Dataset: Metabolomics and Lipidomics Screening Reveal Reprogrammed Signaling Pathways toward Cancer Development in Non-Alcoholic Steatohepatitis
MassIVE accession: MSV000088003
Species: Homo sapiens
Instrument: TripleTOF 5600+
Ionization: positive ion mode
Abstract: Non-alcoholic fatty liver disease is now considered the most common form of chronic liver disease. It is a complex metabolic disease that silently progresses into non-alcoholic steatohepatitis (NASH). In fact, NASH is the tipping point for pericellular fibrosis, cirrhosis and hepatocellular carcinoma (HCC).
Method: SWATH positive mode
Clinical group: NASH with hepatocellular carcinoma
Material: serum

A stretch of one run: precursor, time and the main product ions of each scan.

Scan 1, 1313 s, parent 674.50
M/Z,I %
353.268,100
184.074,57
651.455,55
663.443,43
661.412,37
650.446,36
653.428,31
652.460,29
665.446,28
369.241,27
664.445,24
659.427,23
354.270,23
672.524,20
655.434,18
313.274,16
331.285,16
348.311,15
413.305,13
662.445,13
667.464,12
660.429,12

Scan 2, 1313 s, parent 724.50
M/Z,I %
701.562,100
184.074,98
702.561,47
707.506,33
719.548,28
703.563,24
716.546,22
706.507,19
680.447,19
708.507,19
709.514,15
720.538,13
185.078,11
717.558,11
701.401,11
705.452,10
713.496,9
704.560,9
715.559,8
718.558,8
681.443,7
714.500,7

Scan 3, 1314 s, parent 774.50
M/Z,I %
758.567,100
184.072,69
759.569,57
760.577,27
756.554,23
757.556,21
770.519,19
761.569,16
185.077,10
737.444,9
771.518,9
762.556,7
772.521,7
754.535,7
768.514,7
755.547,6
753.497,6
765.521,6
766.509,5
764.521,5
763.534,5
769.550,5

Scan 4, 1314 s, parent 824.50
M/Z,I %
820.523,100
806.569,70
821.528,49
807.573,40
818.511,34
804.554,33
808.581,32
184.072,26
822.537,24
819.516,22
809.583,21
805.550,18
761.448,16
803.521,15
802.531,15
815.548,14
811.508,14
817.564,12
816.545,12
814.555,11
812.511,10
813.516,8

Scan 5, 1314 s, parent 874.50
M/Z,I %
870.573,100
874.495,89
855.573,88
603.532,88
575.504,83
854.539,79
853.560,78
599.499,78
857.509,62
859.519,62
871.550,55
604.541,46
856.548,45
852.519,44
867.606,44
864.549,42
866.581,40
576.505,37
872.568,36
858.518,34
601.518,34
861.514,33

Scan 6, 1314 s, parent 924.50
M/Z,I %
901.523,100
915.617,45
627.531,45
902.539,40
903.540,38
911.465,35
910.581,31
625.514,31
909.557,29
911.605,26
924.509,25
628.543,23
921.504,23
507.295,21
919.495,21
915.528,21
523.259,20
904.490,20
912.467,18
922.656,18
916.581,18
887.562,18

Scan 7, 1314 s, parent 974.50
M/Z,I %
955.640,100
523.259,98
545.240,87
957.658,79
958.662,75
507.284,74
963.476,69
965.510,55
961.472,54
954.627,52
971.703,48
525.278,48
959.693,44
543.236,43
964.710,42
534.375,42
959.614,41
952.657,39
953.391,39
529.315,39
951.655,38
543.303,37

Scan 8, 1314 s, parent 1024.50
M/Z,I %
1007.660,100
1003.654,87
561.220,77
535.381,67
1012.688,67
1016.560,65
1005.563,62
557.366,61
1022.639,61
1002.646,60
1011.596,59
555.328,58
1020.616,57
1010.682,54
1009.590,52
1018.608,51
571.325,51
531.341,50
1013.570,49
1014.620,49
1021.694,47
1004.661,47

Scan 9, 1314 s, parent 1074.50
M/Z,I %
1067.633,100
1068.651,84
577.379,74
1056.596,67
1063.639,50
1065.701,47
1064.645,46
561.408,44
1053.636,41
559.391,40
1069.632,35
1062.599,35
1065.573,35
1050.691,35
1058.726,33
1052.688,33
613.321,33
1054.524,32
613.406,31
1067.465,31
1055.625,31
609.278,30

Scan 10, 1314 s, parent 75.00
M/Z,I %
59.047,100
69.043,22
53.001,14
70.063,9
53.038,9
56.048,8
60.045,8
65.037,7
61.027,5

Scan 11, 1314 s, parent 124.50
M/Z,I %
118.086,100
58.065,80
59.048,60
65.038,52
72.081,39
122.096,38
121.031,28
77.039,27
109.010,26
79.054,24
73.064,23
59.073,20
120.079,19
108.077,19
91.055,18
115.056,18
70.065,17
107.075,16
55.055,15
93.059,14
100.076,14
106.068,13

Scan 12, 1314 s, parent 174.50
M/Z,I %
158.155,100
149.024,33
107.085,29
158.101,17
135.115,16
102.090,16
170.097,14
105.070,14
131.081,12
91.053,12
73.064,12
129.074,11
77.039,11
117.068,11
172.106,10
135.043,10
79.054,10
149.111,9
156.088,9
164.074,9
81.070,9
171.145,9

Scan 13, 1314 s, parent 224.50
M/Z,I %
205.158,100
149.023,56
93.068,42
163.147,36
220.184,33
121.101,30
81.068,28
79.054,27
95.084,27
67.054,26
91.054,25
107.084,25
159.066,21
109.100,21
145.102,18
135.081,18
207.173,17
219.175,16
105.068,16
133.100,15
135.116,15
119.086,15

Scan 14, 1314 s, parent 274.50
M/Z,I %
149.022,100
150.026,13
270.277,8
81.068,7
256.299,7
95.084,7
67.052,7
263.238,6
205.085,6
121.026,5
133.100,5
57.068,4

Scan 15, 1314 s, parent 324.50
M/Z,I %
313.272,100
314.277,84
239.237,45
257.248,14
57.070,13
240.241,13
95.085,13
71.086,12
312.361,10
123.116,8
85.101,8
109.100,7
81.070,6
315.279,6
83.085,6
137.132,5

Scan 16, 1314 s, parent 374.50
M/Z,I %
353.266,100
354.270,39
369.239,28
149.024,16
355.271,11
370.241,7
371.239,5
357.236,5
315.278,5
359.293,4
357.282,4
339.222,4
133.099,4
333.288,4

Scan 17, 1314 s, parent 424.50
M/Z,I %
387.328,100
405.339,79
388.330,38
403.343,36
411.328,33
406.342,31
413.342,30
419.327,26
385.313,26
401.341,25
421.336,25
389.339,21
415.353,20
369.316,18
377.342,16
417.358,15
404.332,15
407.341,13
375.327,13
383.302,13
414.346,10
402.344,10

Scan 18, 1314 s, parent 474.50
M/Z,I %
431.357,100
223.170,85
447.350,81
469.333,71
395.351,68
449.364,68
413.342,68
467.376,57
417.371,52
463.348,51
455.363,48
429.339,46
389.343,43
457.368,41
411.327,41
432.359,40
279.234,39
415.358,37
465.367,37
377.342,37
439.360,36
437.346,35

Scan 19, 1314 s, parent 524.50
M/Z,I %
501.393,100
521.419,72
519.402,71
503.409,66
505.331,64
517.389,59
515.373,44
513.358,44
507.352,39
502.398,38
504.413,37
522.424,36
509.380,31
520.408,30
483.384,30
506.336,29
493.392,27
485.399,27
475.382,26
499.380,26
279.234,25
518.393,22

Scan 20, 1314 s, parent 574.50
M/Z,I %
561.411,100
559.388,100
557.363,77
563.265,47
562.415,43
560.394,37
555.346,36
558.367,35
551.368,34
521.422,28
279.232,26
563.420,24
564.269,21
550.629,19
553.388,18
556.351,18
519.406,17
552.378,17
539.432,16
565.444,15
537.419,13
503.408,13

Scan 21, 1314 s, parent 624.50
M/Z,I %
603.406,100
605.426,79
615.462,75
621.412,68
613.441,64
611.436,58
607.444,56
601.390,52
617.464,52
604.406,50
279.233,49
575.468,48
616.461,45
606.440,42
609.464,42
573.450,41
591.464,41
619.404,41
610.186,36
612.441,34
622.425,32
589.443,30

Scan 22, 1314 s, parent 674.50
M/Z,I %
353.266,100
663.432,99
184.074,97
651.456,89
652.464,66
650.447,63
661.424,61
665.445,54
659.424,50
664.443,45
653.445,36
672.518,35
662.419,31
660.426,29
666.454,27
369.238,27
669.394,26
657.390,24
671.434,23
331.282,23
354.271,20
413.303,20

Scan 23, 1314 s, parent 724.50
M/Z,I %
184.072,100
701.558,96
702.564,50
707.500,33
716.551,25
703.561,23
709.507,22
708.511,16
706.505,15
701.423,13
705.487,12
680.441,12
719.495,11
715.452,11
704.553,10
717.479,10
185.077,10
718.548,9
717.550,9
713.502,9
721.476,8
719.567,8

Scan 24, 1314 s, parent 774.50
M/Z,I %
758.571,100
184.073,58
759.573,51
760.580,24
756.555,22
757.571,18
771.528,14
770.522,13
761.577,12
737.453,10
185.077,9
762.585,9
769.547,8
772.524,6
765.533,6
753.540,6
755.539,6
766.528,6
754.531,5

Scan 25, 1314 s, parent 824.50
M/Z,I %
820.525,100
806.568,76
821.528,54
807.572,48
818.515,43
808.582,41
804.555,35
184.073,30
822.539,28
819.514,24
805.554,23
761.450,20
809.588,19
802.539,16
815.543,15
814.563,14
810.562,14
811.517,14
816.567,12
813.520,12
817.557,12
803.531,11

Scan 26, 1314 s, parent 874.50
M/Z,I %
853.560,100
857.539,83
870.576,80
859.541,78
603.534,70
874.494,68
599.499,68
575.505,62
855.575,60
854.546,49
858.557,46
856.569,45
869.564,44
852.519,43
864.533,38
604.535,36
867.572,36
871.568,34
866.570,33
851.519,32
601.513,31
600.503,31

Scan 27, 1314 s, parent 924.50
M/Z,I %
901.514,100
902.510,45
909.546,41
627.536,38
910.589,37
911.445,33
903.510,26
905.513,25
924.511,23
913.503,23
914.626,23
921.494,22
625.515,20
912.474,19
915.618,18
911.527,18
913.582,17
919.457,16
904.588,16
907.607,14
628.537,14
921.647,14

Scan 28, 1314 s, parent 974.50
M/Z,I %
507.290,100
523.260,97
958.658,83
954.627,77
952.616,69
963.472,66
957.652,63
965.665,59
505.326,58
545.239,58
543.232,56
961.592,55
953.638,54
529.328,51
955.644,49
966.646,48
529.267,43
956.595,43
531.341,41
527.277,39
971.638,37
964.466,37

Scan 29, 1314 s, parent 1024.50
M/Z,I %
561.404,100
1002.676,99
1017.599,90
1009.563,86
561.212,76
1009.654,72
1006.673,67
1007.575,67
559.376,65
543.228,65
557.367,63
1001.625,61
1018.615,55
1004.638,55
577.374,53
1014.703,53
579.348,51
556.345,50
1014.582,50
1019.524,49
1001.115,49
1005.526,46

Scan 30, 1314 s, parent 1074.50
M/Z,I %
561.420,100
577.386,82
1067.661,76
557.357,72
543.235,64
559.387,63
615.347,60
539.429,58
533.374,55
578.394,55
1062.732,55
560.393,54
575.365,52
549.371,50
637.319,49
1070.665,49
1055.684,48
1056.679,48
1069.702,45
1065.533,45
1056.576,44
1065.621,44

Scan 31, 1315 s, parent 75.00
M/Z,I %
59.048,100
60.043,21
53.001,21
69.043,12
58.028,9
53.038,8
73.062,6
61.029,5
65.038,5
51.020,4
60.080,4

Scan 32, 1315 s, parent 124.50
M/Z,I %
118.086,100
59.049,95
65.039,41
58.065,35
73.065,30
122.099,30
121.031,27
77.039,21
59.071,20
109.012,20
108.081,19
109.076,18
61.064,18
72.082,17
91.056,16
55.055,15
114.093,15
93.055,15
79.054,15
70.065,14
106.067,14
121.097,14

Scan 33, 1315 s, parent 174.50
M/Z,I %
158.153,100
149.022,33
107.085,30
79.054,24
93.062,20
102.093,20
159.157,18
91.053,17
135.111,17
171.096,15
149.095,14
135.043,14
65.038,13
158.098,13
170.096,12
121.098,12
81.068,12
105.070,11
55.053,11
172.104,11
67.053,10
73.064,10

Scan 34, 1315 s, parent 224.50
M/Z,I %
205.155,100
149.022,70
163.146,50
220.183,28
93.068,25
219.175,23
121.098,23
206.160,21
149.093,20
107.083,19
145.101,19
95.084,19
79.053,19
135.078,18
133.098,17
207.168,17
81.068,17
203.141,17
131.084,17
67.053,17
91.053,16
153.089,14

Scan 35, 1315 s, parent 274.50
M/Z,I %
149.022,100
150.026,13
81.068,10
95.084,9
263.237,9
270.278,9
67.053,8
256.298,7
205.086,6
133.099,6
57.069,5
69.069,5
245.224,5
109.099,5
123.116,4
137.132,4
121.027,4
121.100,4

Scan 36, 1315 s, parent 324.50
M/Z,I %
313.273,100
314.277,51
239.237,44
71.085,14
257.247,14
57.070,13
95.085,12
240.240,11
312.364,10
85.101,8
315.276,7
81.070,7
109.101,7
123.116,6
83.084,6
137.132,4
179.143,4

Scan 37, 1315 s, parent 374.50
M/Z,I %
353.267,100
354.272,32
369.243,24
149.023,18
355.266,10
363.304,10
339.218,10
370.244,7
361.292,7
133.099,6
343.263,6
333.281,5
357.284,5
315.277,5
370.343,5
81.070,5
147.117,5
279.236,4
277.148,4
356.315,4
364.309,4
357.244,4

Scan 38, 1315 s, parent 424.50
M/Z,I %
387.328,100
405.339,91
411.326,38
413.341,37
406.345,34
403.355,34
388.331,32
421.337,31
401.340,27
389.341,23
419.331,23
385.308,22
415.347,21
407.331,21
377.341,20
369.315,18
417.333,16
404.345,16
412.330,15
383.296,15
319.266,13
414.345,13

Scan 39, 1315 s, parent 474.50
M/Z,I %
431.356,100
447.349,79
223.170,79
449.364,76
395.352,75
413.343,74
467.375,71
469.334,60
417.373,57
455.366,54
463.350,51
389.344,49
377.342,45
429.339,45
465.362,43
279.234,43
457.367,42
433.370,38
419.355,37
403.358,37
411.329,36
415.357,36

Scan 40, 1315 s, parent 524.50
M/Z,I %
501.393,100
503.407,88
521.418,85
519.401,81
505.330,73
517.387,67
515.371,54
513.356,45
522.422,44
507.345,43
502.398,40
504.411,39
520.407,36
485.398,32
483.385,31
509.379,31
499.378,31
506.335,31
493.389,31
475.381,31
279.233,28
518.392,25

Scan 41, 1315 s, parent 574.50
M/Z,I %
561.413,100
559.389,92
557.364,68
563.269,38
562.416,37
555.349,35
551.373,34
560.397,34
558.372,29
521.422,25
279.234,22
563.427,18
550.630,17
519.407,16
553.391,16
539.436,16
552.380,15
571.340,14
556.349,14
564.273,13
537.420,13
547.437,12

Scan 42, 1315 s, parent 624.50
M/Z,I %
603.406,100
615.455,76
605.421,68
613.443,55
621.417,52
607.451,48
601.389,47
619.406,46
604.410,45
575.465,40
614.446,40
616.455,37
609.467,36
591.465,36
606.429,35
617.450,35
279.233,34
611.419,31
573.450,29
610.187,29
608.454,27
612.412,26

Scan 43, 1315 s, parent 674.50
M/Z,I %
651.459,100
184.073,98
663.437,80
650.452,70
661.425,66
672.526,66
353.269,62
665.439,61
664.445,59
659.429,59
653.436,54
669.392,47
671.425,46
652.454,46
657.408,33
660.420,31
662.425,31
666.453,30
655.427,28
654.447,26
667.457,24
668.441,19

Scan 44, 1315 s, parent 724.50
M/Z,I %
184.072,100
701.556,93
702.562,50
707.500,30
703.561,25
716.540,24
708.482,18
680.435,18
719.568,14
701.429,12
709.508,12
706.510,12
720.532,12
719.492,11
721.483,11
718.554,10
185.074,9
717.557,9
713.492,9
714.478,8
704.557,8
711.452,8

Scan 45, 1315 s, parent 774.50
M/Z,I %
758.569,100
184.073,62
759.572,55
760.581,25
757.550,21
756.557,20
770.519,15
761.568,12
771.529,10
737.451,10
185.076,10
769.538,9
753.549,7
772.532,7
768.513,7
755.507,6
754.551,5
762.565,5
763.538,5
764.541,5
766.530,4

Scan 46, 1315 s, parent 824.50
M/Z,I %
820.523,100
806.569,99
807.574,50
821.527,47
808.579,42
818.511,37
804.558,36
184.073,35
822.531,27
805.557,25
809.585,24
819.515,22
802.533,20
761.450,20
811.501,19
815.540,18
814.562,17
803.526,15
813.551,13
817.544,12
801.568,12
816.559,11

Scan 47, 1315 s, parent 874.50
M/Z,I %
599.499,100
853.521,98
857.531,97
855.560,94
603.531,92
874.490,85
575.500,69
852.542,69
870.554,67
854.541,66
859.532,63
871.577,58
869.561,54
851.549,54
872.555,46
858.523,43
866.586,43
601.511,41
604.537,41
856.590,37
600.506,31
856.523,29

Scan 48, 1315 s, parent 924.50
M/Z,I %
901.519,100
627.535,86
902.524,82
910.568,59
911.445,58
905.558,55
909.549,51
915.636,45
914.637,42
921.477,38
625.517,37
912.443,34
919.576,33
919.470,31
913.620,31
907.554,31
628.536,30
913.466,30
911.602,28
916.647,28
906.489,27
904.558,27

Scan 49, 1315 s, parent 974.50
M/Z,I %
963.478,100
958.651,81
545.248,61
523.261,61
507.285,58
959.658,49
955.638,49
543.232,49
965.669,48
952.556,46
954.633,44
951.590,42
547.250,37
527.255,35
961.454,35
957.622,34
505.327,33
951.484,33
967.579,32
517.276,31
953.518,29
493.371,29

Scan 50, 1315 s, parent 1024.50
M/Z,I %
1022.752,100
1002.684,94
561.406,94
1019.610,87
557.364,81
1009.643,77
1005.620,75
543.239,73
1021.595,70
561.214,69
1003.639,68
578.378,66
1012.535,64
1018.616,63
551.332,61
519.385,61
541.392,59
1012.622,59
533.366,58
1017.573,57
575.361,57
1022.639,56

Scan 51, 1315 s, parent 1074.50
M/Z,I %
1063.650,100
1068.645,86
1067.708,69
1061.610,69
577.384,64
1067.642,58
1072.712,49
1062.676,49
1055.582,48
543.231,47
1071.596,47
1051.535,44
557.361,42
1065.693,41
599.358,40
1070.648,38
1053.748,37
575.375,36
555.336,35
1054.747,34
559.396,34
1058.553,32

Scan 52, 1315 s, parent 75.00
M/Z,I %
59.048,100
60.043,19
61.030,12
53.001,12
69.043,12
53.037,7
58.025,5
72.079,4
56.047,4

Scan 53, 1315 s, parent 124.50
M/Z,I %
118.086,100
59.049,95
58.066,88
122.097,66
65.039,61
73.066,42
108.081,40
79.055,35
77.039,33
121.031,31
109.084,28
72.082,24
91.053,21
114.096,20
121.088,18
106.065,17
120.090,17
59.073,17
70.066,16
80.050,16
109.011,16
81.070,15

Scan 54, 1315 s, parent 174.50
M/Z,I %
158.153,100
149.020,38
107.083,25
135.110,21
170.098,20
158.095,15
91.054,15
102.090,15
166.083,13
79.055,12
57.068,11
159.154,11
73.064,11
131.080,11
55.054,11
103.048,11
152.143,10
163.038,10
119.079,10
120.079,10
172.110,9
149.094,9

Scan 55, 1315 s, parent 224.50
M/Z,I %
149.021,100
205.157,90
93.069,45
81.069,36
217.103,33
163.148,33
107.081,29
95.085,27
220.181,26
121.100,25
91.054,25
131.084,24
135.078,23
133.101,21
79.052,21
57.068,20
135.115,20
207.176,20
67.053,19
219.172,18
145.100,18
119.084,17

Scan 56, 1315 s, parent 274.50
M/Z,I %
149.023,100
150.027,11
95.087,10
81.070,10
270.281,9
67.055,9
263.237,7
205.086,7
256.297,6
245.226,5
251.199,5
133.102,4
123.118,4
135.116,4
109.102,4

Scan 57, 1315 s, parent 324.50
M/Z,I %
313.275,100
239.238,35
314.278,34
312.364,15
57.070,12
95.086,11
71.086,10
257.248,10
240.240,8
85.101,7
109.102,7
81.070,7
179.142,6
315.269,6
83.086,6
123.117,5
305.246,5

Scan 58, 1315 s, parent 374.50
M/Z,I %
353.268,100
354.273,36
369.243,31
149.024,24
355.262,16
339.216,14
363.314,13
369.311,12
361.288,12
343.267,10
357.287,9
133.101,7
357.161,7
277.148,7
371.241,7
368.315,6
346.218,6
359.306,6
370.249,6
95.085,6
135.118,6
81.070,6

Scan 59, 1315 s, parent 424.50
M/Z,I %
405.340,100
387.328,96
403.340,46
388.329,39
406.341,37
411.328,33
401.333,33
421.334,33
419.326,31
415.332,31
413.340,30
417.345,30
385.309,25
389.333,24
407.333,21
377.341,19
414.331,17
375.321,16
404.340,16
149.024,15
369.318,14
189.163,14

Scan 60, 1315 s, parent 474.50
M/Z,I %
431.356,100
223.170,78
449.363,73
447.349,72
469.331,70
467.373,68
413.343,67
395.351,67
417.374,49
389.342,49
455.366,46
463.349,46
377.343,45
457.368,45
433.369,44
465.364,44
429.341,43
279.233,42
415.357,38
419.354,34
401.344,34
411.328,33

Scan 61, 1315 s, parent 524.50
M/Z,I %
501.395,100
521.419,86
503.408,86
519.403,74
505.332,72
517.389,55
515.371,48
522.425,43
502.399,40
513.357,39
507.349,37
504.413,37
506.335,35
520.408,34
493.390,30
485.399,30
499.381,29
483.384,29
475.383,28
491.377,25
509.377,25
279.234,25

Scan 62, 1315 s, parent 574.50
M/Z,I %
561.411,100
559.389,90
557.362,64
562.415,41
560.393,38
551.371,33
555.347,31
563.264,29
558.367,28
521.421,28
279.233,21
563.423,19
553.381,19
550.627,16
552.377,16
519.406,16
539.430,15
537.417,15
564.267,13
556.350,13
565.441,12
571.335,12

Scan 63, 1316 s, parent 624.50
M/Z,I %
603.403,100
615.453,83
605.423,69
575.463,57
617.424,56
604.406,53
611.445,53
613.438,53
619.404,51
601.389,46
607.441,46
621.417,45
279.231,43
591.462,40
609.463,39
614.445,39
616.453,38
573.448,38
606.436,35
610.181,34
612.418,29
589.444,28
